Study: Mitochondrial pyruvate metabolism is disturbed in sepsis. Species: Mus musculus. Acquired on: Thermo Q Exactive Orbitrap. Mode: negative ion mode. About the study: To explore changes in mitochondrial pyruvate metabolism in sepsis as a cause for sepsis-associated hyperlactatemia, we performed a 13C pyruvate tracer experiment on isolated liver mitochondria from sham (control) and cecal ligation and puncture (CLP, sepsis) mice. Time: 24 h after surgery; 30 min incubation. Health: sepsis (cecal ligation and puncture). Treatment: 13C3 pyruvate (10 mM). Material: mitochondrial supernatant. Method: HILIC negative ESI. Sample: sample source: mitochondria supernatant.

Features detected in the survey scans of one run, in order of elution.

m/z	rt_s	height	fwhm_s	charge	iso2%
335.269	1680	9.2e5	34	-	-
211.181	1680	4.4e5	20	-	-
244.191	1680	4.1e5	11	-	-
281.142	1680	3.6e5	10	-	-
229.180	1680	3.4e5	11	-	-
356.279	1680	3.1e5	9	-	-
343.258	1680	3.7e6	15	-	-
396.274	1680	1.7e6	30	1	-
360.237	1680	1.2e6	24	-	-
428.312	1681	6.4e5	20	-	-
309.225	1681	5.0e5	17	-	-
321.225	1681	3.5e5	31	-	-
323.232	1682	3.0e6	14	1	-
382.258	1682	8.0e5	90	-	-
369.310	1682	4.5e5	17	-	-
184.061	1682	4.1e5	179	-	-
196.170	1682	3.8e5	20	-	-
226.108	1682	3.2e5	18	-	-
257.165	1682	3.1e5	11	-	-
353.279	1683	1.7e6	27	1	-
124.040	1683	3.1e5	22	-	-
413.301	1683	2.2e6	88	-	-
383.326	1683	7.2e5	14	-	-
480.315	1683	3.2e5	17	-	-
263.212	1684	1.5e6	14	1	-
285.206	1684	1.2e6	13	-	-
401.328	1684	9.3e5	22	-	-
483.307	1684	4.6e5	20	-	-
389.256	1684	3.5e5	19	-	-
323.152	1684	3.4e5	14	-	-
299.204	1684	3.2e5	12	-	-
357.237	1684	3.5e6	15	1	-
339.300	1684	3.2e6	25	1	-
262.180	1684	1.3e6	19	-	-
339.235	1684	9.2e5	14	-	-
344.261	1685	7.2e5	17	-	-
319.214	1685	3.6e5	10	-	-
449.265	1685	3.1e5	22	-	-
320.221	1686	1.7e6	38	-	-
249.149	1686	1.4e6	11	-	-
